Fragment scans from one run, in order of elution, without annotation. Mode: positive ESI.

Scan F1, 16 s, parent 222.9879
60.085 <5>
95.049 <38>
104.107 <95>
105.109 <6>
119.049 <33>
120.051 <4>
123.044 <100>
124.048 <10>
147.044 <22>
165.054 <17>

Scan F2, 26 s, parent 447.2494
60.084 <3>
119.048 <3>
123.044 <9>
147.044 <7>
165.055 <38>
166.058 <4>
224.080 <3>
224.128 <100>
225.131 <13>
229.154 <4>

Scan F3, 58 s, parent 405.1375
107.049 <3>
146.056 <5>
188.071 <15>
205.100 <3>
261.094 <5>
343.135 <25>
345.117 <12>
387.121 <4>
403.116 <3>
405.137 <100>

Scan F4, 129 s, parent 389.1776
145.029 <10>
147.046 <7>
177.056 <9>
387.164 <20>
389.178 <100>

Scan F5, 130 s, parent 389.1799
227.125 <6>
387.161 <25>
389.179 <100>

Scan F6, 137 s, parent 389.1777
219.018 <4>
227.122 <6>
387.165 <45>
389.178 <100>

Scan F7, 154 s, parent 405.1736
159.029 <2>
203.023 <2>
219.020 <3>
237.022 <2>
259.113 <3>
293.091 <5>
403.158 <28>
405.174 <100>

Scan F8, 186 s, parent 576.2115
127.039 <11>
139.039 <11>
147.116 <13>
161.131 <12>
189.128 <23>
221.101 <27>
223.116 <39>
226.092 <17>
310.146 <100>
311.148 <15>

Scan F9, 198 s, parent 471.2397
116.070 <18>
155.081 <19>
161.061 <19>
234.087 <42>
259.077 <20>
270.144 <20>
349.186 <43>
389.178 <24>
431.190 <100>
441.177 <18>

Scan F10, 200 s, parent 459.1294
127.038 <14>
163.076 <34>
167.070 <75>
181.085 <35>
182.050 <21>
195.101 <63>
208.029 <28>
209.043 <14>
213.112 <100>
457.236 <19>

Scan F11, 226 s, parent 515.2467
127.038 <4>
145.053 <4>
149.096 <20>
169.044 <4>
189.127 <6>
207.138 <18>
268.114 <32>
269.135 <100>
270.139 <10>
445.172 <3>

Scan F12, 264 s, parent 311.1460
92.051 <8>
108.044 <18>
154.060 <7>
156.011 <18>
156.076 <55>
209.115 <6>
243.093 <4>
245.103 <6>
261.103 <6>
311.146 <100>

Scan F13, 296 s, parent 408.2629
81.035 <12>
121.061 <17>
153.067 <21>
177.127 <13>
193.122 <17>
195.138 <100>
196.140 <16>
205.119 <16>
214.122 <21>
351.252 <30>

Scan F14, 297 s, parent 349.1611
93.070 <1>
159.115 <1>
247.130 <27>
248.131 <3>
249.142 <2>
271.130 <11>
272.132 <3>
289.141 <11>
290.143 <1>
349.161 <100>

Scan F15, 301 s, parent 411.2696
81.036 <4>
287.124 <5>
349.231 <11>
409.254 <63>
411.271 <100>

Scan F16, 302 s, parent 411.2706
349.239 <3>
409.255 <40>
411.271 <100>

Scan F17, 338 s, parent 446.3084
93.070 <7>
133.101 <7>
139.111 <14>
195.136 <100>
196.141 <13>
233.151 <50>
234.155 <8>
315.230 <7>
333.239 <21>
391.240 <7>

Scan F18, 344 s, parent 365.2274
121.101 <5>
146.083 <8>
305.211 <6>
365.229 <100>

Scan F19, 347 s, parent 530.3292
136.061 <100>
137.064 <8>
140.068 <5>
147.113 <3>
149.135 <3>
452.305 <5>
494.312 <8>
512.318 <26>
513.322 <11>
528.314 <4>

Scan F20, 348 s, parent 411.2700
155.098 <3>
330.248 <3>
331.228 <3>
351.251 <5>
409.255 <14>
411.270 <100>

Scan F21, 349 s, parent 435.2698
296.257 <19>
297.257 <7>
314.266 <16>
333.238 <4>
338.265 <6>
375.249 <9>
376.260 <5>
433.256 <19>
435.269 <100>

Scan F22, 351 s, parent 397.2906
86.058 <3>
95.085 <2>
104.072 <4>
146.077 <3>
157.101 <2>
254.247 <8>
335.252 <6>
336.257 <2>
395.275 <100>
397.290 <14>

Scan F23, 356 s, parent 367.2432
105.071 <5>
367.242 <100>

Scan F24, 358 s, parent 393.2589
109.100 <2>
121.099 <3>
147.118 <2>
293.169 <3>
296.252 <4>
333.202 <2>
333.242 <5>
334.242 <3>
391.239 <8>
393.258 <100>

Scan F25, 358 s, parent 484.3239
114.055 <10>
130.047 <8>
136.061 <100>
142.049 <9>
172.061 <8>
320.257 <7>
365.281 <7>
366.263 <99>
367.265 <28>
428.296 <18>

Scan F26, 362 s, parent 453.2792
160.095 <14>
245.104 <16>
253.110 <11>
296.256 <17>
351.178 <11>
391.245 <16>
393.260 <16>
450.255 <17>
451.262 <50>
453.280 <100>

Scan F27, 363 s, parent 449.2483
84.046 <11>
321.169 <13>
323.145 <12>
347.215 <18>
351.176 <18>
351.266 <10>
389.232 <14>
391.245 <19>
447.233 <20>
449.248 <100>

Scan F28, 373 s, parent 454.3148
136.061 <46>
160.096 <25>
296.256 <76>
306.277 <100>
336.284 <40>
352.281 <23>
393.259 <34>
451.263 <49>
452.270 <28>
452.331 <28>

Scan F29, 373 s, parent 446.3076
95.088 <5>
107.086 <4>
136.061 <100>
137.063 <8>
331.225 <3>
343.264 <7>
352.272 <3>
386.290 <14>
428.300 <5>
446.310 <55>

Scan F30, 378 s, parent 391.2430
107.049 <8>
119.083 <8>
121.101 <10>
175.110 <10>
236.236 <11>
331.219 <13>
389.226 <27>
391.242 <100>

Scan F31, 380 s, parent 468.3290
135.116 <2>
136.060 <5>
174.110 <2>
262.251 <15>
263.254 <4>
308.256 <100>
309.259 <22>
310.265 <3>

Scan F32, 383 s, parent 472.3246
136.061 <100>
137.063 <7>
412.305 <13>
413.306 <4>
472.325 <43>

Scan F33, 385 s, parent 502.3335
130.050 <12>
136.059 <9>
142.048 <9>
278.244 <7>
296.257 <21>
324.252 <9>
342.207 <5>
342.262 <100>
343.263 <22>
500.332 <8>

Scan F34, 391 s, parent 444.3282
136.061 <8>
224.235 <7>
238.252 <41>
239.254 <6>
284.255 <100>
285.259 <20>
296.292 <7>
326.301 <3>
424.337 <3>
442.279 <10>

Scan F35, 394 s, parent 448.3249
113.059 <3>
136.060 <100>
137.063 <7>
295.260 <5>
388.304 <15>
389.306 <4>
430.315 <2>
448.324 <40>

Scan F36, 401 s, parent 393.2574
93.069 <7>
135.119 <8>
153.051 <22>
195.135 <7>
234.220 <27>
264.166 <10>
333.239 <13>
334.268 <8>
391.241 <13>
393.258 <100>

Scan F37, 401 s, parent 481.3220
128.070 <16>
130.049 <73>
156.064 <97>
158.044 <71>
173.091 <17>
186.038 <100>
203.065 <28>
324.289 <80>
419.274 <22>
479.295 <22>

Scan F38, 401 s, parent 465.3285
98.060 <12>
126.054 <100>
127.057 <8>
130.049 <35>
143.080 <15>
144.065 <6>
172.059 <89>
173.062 <9>
189.085 <63>
320.293 <5>

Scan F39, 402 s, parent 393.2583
131.085 <4>
153.050 <5>
234.218 <23>
277.178 <6>
305.170 <100>
306.173 <17>
333.235 <8>
334.236 <4>
334.268 <4>
393.257 <31>

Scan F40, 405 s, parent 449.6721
84.045 <66>
130.049 <89>
136.060 <100>
243.040 <26>
252.096 <88>
253.098 <16>
259.103 <36>
273.102 <21>
282.109 <44>
321.164 <21>

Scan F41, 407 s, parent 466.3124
98.060 <9>
126.054 <100>
127.057 <8>
130.049 <13>
136.061 <38>
144.064 <31>
172.059 <57>
189.085 <25>
190.070 <94>
191.072 <9>

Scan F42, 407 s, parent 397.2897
81.072 <7>
93.069 <9>
105.072 <9>
107.083 <7>
128.067 <9>
146.080 <9>
174.112 <9>
335.251 <12>
395.272 <22>
397.289 <100>

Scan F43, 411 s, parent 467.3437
98.059 <9>
126.054 <95>
130.049 <40>
143.081 <15>
144.064 <7>
172.059 <100>
173.062 <9>
189.085 <85>
190.072 <8>
190.085 <7>

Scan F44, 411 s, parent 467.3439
98.060 <8>
126.054 <92>
130.048 <35>
136.061 <7>
143.080 <12>
144.064 <8>
172.059 <100>
173.062 <7>
189.085 <75>
190.070 <17>

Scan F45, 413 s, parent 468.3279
98.059 <9>
126.054 <83>
127.057 <6>
130.048 <7>
136.060 <15>
144.064 <28>
172.059 <42>
189.085 <7>
190.069 <100>
191.073 <9>

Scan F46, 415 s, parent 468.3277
98.060 <9>
102.054 <2>
126.054 <67>
127.057 <4>
144.064 <31>
172.059 <30>
173.063 <3>
190.069 <100>
191.073 <9>
468.327 <3>

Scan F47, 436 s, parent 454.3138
128.069 <58>
136.060 <95>
137.061 <6>
146.080 <19>
174.075 <62>
175.076 <7>
311.254 <10>
406.327 <10>
451.264 <5>
454.314 <100>

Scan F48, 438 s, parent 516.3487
136.060 <100>
137.063 <9>
192.066 <3>
301.248 <3>
401.263 <13>
402.265 <3>
498.339 <7>
513.312 <6>
514.328 <4>
516.346 <19>

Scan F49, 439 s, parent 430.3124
95.086 <52>
121.065 <44>
131.085 <32>
136.060 <75>
195.063 <30>
195.138 <30>
301.248 <46>
307.148 <45>
347.178 <47>
430.312 <100>

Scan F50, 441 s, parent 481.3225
84.044 <16>
130.048 <100>
131.052 <5>
147.075 <16>
263.233 <7>
271.241 <7>
317.246 <6>
354.276 <10>
400.281 <11>
418.289 <6>

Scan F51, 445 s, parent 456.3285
136.060 <74>
137.062 <6>
456.328 <100>

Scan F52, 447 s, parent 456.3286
136.060 <85>
137.062 <6>
456.328 <100>

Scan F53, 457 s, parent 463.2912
98.983 <18>
127.015 <26>
130.050 <16>
155.007 <34>
183.039 <50>
337.270 <100>
338.278 <20>
403.277 <25>
460.267 <13>
463.297 <95>

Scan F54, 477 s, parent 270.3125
71.085 <9>
85.100 <12>
136.927 <5>
154.940 <18>
172.949 <12>
182.968 <5>
190.962 <8>
200.984 <11>
218.990 <11>
270.311 <100>

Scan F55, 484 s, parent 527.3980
98.975 <6>
189.120 <24>
198.125 <100>
199.128 <5>
207.129 <14>
358.259 <94>
358.760 <46>
359.262 <12>
377.232 <16>
378.237 <4>

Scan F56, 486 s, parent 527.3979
98.974 <8>
189.119 <21>
198.125 <100>
207.130 <14>
339.284 <11>
340.289 <5>
358.259 <63>
358.761 <27>
359.240 <5>
377.233 <11>

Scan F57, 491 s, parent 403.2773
121.101 <4>
315.219 <4>
400.308 <19>
401.262 <6>
401.310 <10>
403.277 <100>

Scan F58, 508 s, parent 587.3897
113.059 <9>
133.086 <12>
197.118 <11>
209.117 <37>
218.122 <100>
227.126 <11>
375.216 <29>
398.252 <67>
398.755 <32>
417.226 <8>

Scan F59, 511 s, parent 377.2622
95.048 <8>
98.975 <8>
113.058 <13>
121.100 <8>
125.019 <8>
135.114 <7>
145.100 <5>
293.244 <5>
375.250 <13>
377.261 <100>

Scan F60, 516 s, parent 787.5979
403.278 <100>
404.281 <64>
405.289 <22>
406.294 <4>

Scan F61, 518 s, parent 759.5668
303.266 <4>
379.278 <33>
380.281 <7>
403.278 <100>
404.282 <27>
405.285 <4>

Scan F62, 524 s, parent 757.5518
125.019 <2>
374.254 <2>
377.263 <100>
378.266 <26>
379.268 <3>
400.250 <2>
403.278 <81>
404.281 <21>
405.290 <6>

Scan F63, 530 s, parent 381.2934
95.050 <27>
95.085 <14>
107.083 <13>
109.101 <17>
113.058 <57>
121.101 <23>
135.115 <14>
303.266 <18>
321.276 <21>
381.292 <100>

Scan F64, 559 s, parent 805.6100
341.300 <2>
403.279 <2>
405.294 <100>
406.297 <25>
407.303 <5>
409.325 <6>
423.305 <91>
424.309 <19>
425.311 <3>

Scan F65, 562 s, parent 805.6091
405.294 <100>
406.298 <26>
407.301 <4>
423.305 <96>
424.308 <26>
425.311 <4>

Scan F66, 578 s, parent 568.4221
119.085 <53>
145.100 <100>
157.100 <73>
159.115 <50>
171.115 <51>
173.131 <46>
185.132 <46>
197.131 <49>
338.258 <56>
568.425 <72>

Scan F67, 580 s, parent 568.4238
119.085 <54>
133.100 <51>
145.100 <100>
157.100 <55>
159.116 <48>
171.116 <46>
173.131 <45>
209.132 <49>
338.258 <55>
568.424 <57>

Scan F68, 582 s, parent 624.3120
461.229 <2>
561.282 <24>
562.285 <10>
563.288 <2>
593.273 <4>
621.303 <100>
622.023 <6>
622.306 <54>

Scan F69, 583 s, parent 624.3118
461.229 <3>
533.252 <2>
540.002 <3>
561.282 <28>
562.285 <12>
563.288 <2>
593.272 <4>
621.302 <100>
622.023 <28>
622.306 <50>

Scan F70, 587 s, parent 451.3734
136.059 <6>
451.371 <100>

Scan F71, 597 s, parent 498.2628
85.101 <3>
121.099 <3>
174.988 <3>
189.006 <4>
494.563 <10>
495.568 <100>
496.570 <23>

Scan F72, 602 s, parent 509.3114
507.331 <27>
509.313 <100>

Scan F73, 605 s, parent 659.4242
277.183 <5>
656.440 <6>
657.415 <7>
657.464 <7>
657.512 <5>
659.427 <100>

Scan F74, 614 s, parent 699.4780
363.213 <24>
364.216 <5>
419.239 <13>
420.240 <4>
571.469 <6>
573.486 <7>
574.490 <3>
575.500 <13>
576.504 <3>
699.477 <100>

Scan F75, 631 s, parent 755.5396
182.055 <30>
184.072 <6>
195.062 <21>
266.147 <6>
347.182 <100>
348.184 <20>
349.194 <8>
361.198 <10>
571.469 <13>
755.542 <18>

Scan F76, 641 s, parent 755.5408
182.054 <64>
184.073 <29>
195.062 <40>
266.147 <15>
347.182 <100>
348.184 <22>
435.270 <48>
571.469 <40>
573.486 <16>
755.539 <45>

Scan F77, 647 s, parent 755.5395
305.170 <6>
307.150 <6>
319.184 <5>
347.182 <100>
348.184 <22>
349.195 <11>
435.270 <9>
571.467 <4>
573.483 <3>
755.539 <19>

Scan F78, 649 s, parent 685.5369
179.143 <10>
303.267 <10>
331.262 <100>
332.265 <26>
333.279 <9>
337.272 <15>
338.276 <4>
349.273 <4>
405.298 <11>
685.538 <60>

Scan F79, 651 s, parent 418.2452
122.072 <3>
123.079 <3>
150.067 <27>
151.075 <100>
152.079 <15>
164.083 <3>
177.090 <4>
191.106 <22>
192.109 <3>
416.363 <40>

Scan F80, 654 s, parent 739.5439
132.101 <14>
337.271 <11>
599.501 <80>
600.503 <34>
601.508 <16>
613.480 <25>
614.486 <18>
736.514 <11>
737.523 <25>
739.548 <100>

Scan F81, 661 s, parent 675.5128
545.377 <100>
546.379 <31>
546.463 <8>
547.381 <9>
549.478 <6>
550.493 <7>
613.479 <7>
672.526 <26>
673.503 <64>
675.517 <31>

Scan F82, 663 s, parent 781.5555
184.073 <6>
265.251 <4>
339.289 <48>
340.291 <8>
597.483 <8>
603.532 <16>
604.544 <5>
679.527 <5>
721.537 <6>
781.555 <100>

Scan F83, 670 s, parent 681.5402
303.264 <1>
331.260 <1>
403.280 <17>
404.279 <4>
405.291 <1>
611.459 <3>
612.467 <1>
678.546 <1>
679.518 <2>
681.539 <100>

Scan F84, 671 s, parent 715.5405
109.101 <5>
148.996 <11>
351.248 <4>
437.286 <13>
571.468 <10>
573.482 <11>
575.494 <8>
593.453 <7>
713.529 <45>
715.544 <100>

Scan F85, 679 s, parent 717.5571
148.997 <18>
524.478 <8>
554.489 <9>
571.469 <9>
573.483 <9>
575.502 <8>
593.452 <11>
714.563 <12>
715.545 <9>
717.561 <100>

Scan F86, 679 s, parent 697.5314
571.466 <11>
572.471 <6>
573.477 <7>
574.492 <4>
575.497 <9>
637.513 <4>
639.490 <7>
694.555 <15>
695.523 <15>
697.532 <100>

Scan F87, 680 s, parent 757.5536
184.074 <28>
236.149 <6>
496.360 <14>
497.365 <6>
575.501 <5>
641.511 <5>
697.536 <8>
755.468 <5>
755.533 <5>
757.555 <100>

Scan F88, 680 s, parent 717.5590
148.995 <10>
554.490 <9>
571.468 <6>
573.489 <9>
575.497 <9>
587.387 <11>
588.391 <7>
714.564 <9>
715.556 <12>
717.560 <100>

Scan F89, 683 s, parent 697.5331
148.995 <7>
358.270 <6>
419.273 <7>
571.468 <10>
573.483 <10>
575.501 <17>
576.480 <5>
694.538 <14>
695.529 <25>
697.532 <100>

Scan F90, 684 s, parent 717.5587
148.996 <31>
303.265 <14>
321.276 <9>
571.464 <14>
573.486 <17>
575.504 <21>
593.458 <14>
714.540 <25>
715.541 <26>
717.558 <100>

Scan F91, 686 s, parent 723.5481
148.997 <3>
361.268 <5>
445.289 <17>
446.292 <4>
597.482 <2>
663.527 <1>
720.523 <1>
721.471 <1>
721.528 <2>
723.548 <100>

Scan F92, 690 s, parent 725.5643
148.997 <3>
363.284 <3>
587.463 <2>
597.486 <3>
601.519 <1>
665.540 <1>
722.544 <2>
723.485 <5>
723.547 <10>
725.566 <100>

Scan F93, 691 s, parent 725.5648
148.998 <4>
363.285 <3>
575.494 <1>
597.484 <2>
598.482 <1>
665.544 <1>
722.535 <1>
723.486 <2>
723.545 <4>
725.565 <100>

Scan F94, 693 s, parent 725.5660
132.089 <5>
148.998 <17>
575.498 <3>
597.481 <13>
598.487 <6>
599.494 <3>
601.517 <10>
722.551 <6>
723.546 <100>
725.559 <42>

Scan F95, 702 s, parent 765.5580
184.073 <3>
403.277 <15>
404.282 <8>
590.438 <3>
705.535 <5>
762.551 <3>
762.590 <5>
763.501 <5>
763.595 <3>
765.559 <100>

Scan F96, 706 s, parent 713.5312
496.261 <6>
497.281 <5>
552.329 <8>
553.333 <8>
609.391 <10>
611.500 <25>
612.504 <11>
665.456 <10>
711.438 <5>
713.528 <100>

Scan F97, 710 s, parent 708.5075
439.202 <11>
495.261 <58>
496.265 <16>
551.325 <86>
552.328 <33>
607.388 <100>
608.391 <38>
663.449 <88>
664.453 <45>
665.458 <10>

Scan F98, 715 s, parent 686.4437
331.260 <10>
615.495 <10>
616.491 <7>
623.536 <11>
649.412 <6>
671.111 <6>
683.427 <6>
683.545 <19>
684.549 <12>
686.446 <100>

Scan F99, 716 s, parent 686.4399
331.265 <10>
591.361 <9>
615.492 <73>
616.495 <38>
671.111 <9>
683.439 <8>
683.553 <12>
684.516 <8>
684.561 <9>
686.445 <100>

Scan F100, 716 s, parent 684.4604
331.254 <7>
481.296 <6>
533.316 <7>
591.362 <9>
615.493 <100>
616.495 <35>
617.502 <12>
671.121 <9>
681.567 <6>
682.535 <7>

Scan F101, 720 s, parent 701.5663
339.290 <2>
573.491 <1>
575.504 <1>
641.537 <1>
642.549 <1>
698.527 <1>
699.553 <2>
701.565 <100>

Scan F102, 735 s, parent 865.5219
533.252 <25>
534.258 <9>
592.265 <29>
593.271 <61>
594.278 <21>
595.272 <5>
641.512 <6>
696.455 <3>
863.490 <32>
865.521 <100>

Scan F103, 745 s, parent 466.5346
466.438 <3>
466.531 <100>

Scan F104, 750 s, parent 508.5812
507.330 <5>
508.581 <100>

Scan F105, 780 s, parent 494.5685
270.304 <5>
494.566 <100>

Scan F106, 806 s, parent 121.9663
97.970 <23>
113.964 <100>
114.971 <25>
115.964 <14>
116.971 <14>

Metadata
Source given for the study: food metagenome
Instrument: maXis
Material: avocado
Method: dilution 1x
Dataset: GFOP - subsets - Qemistree
MassIVE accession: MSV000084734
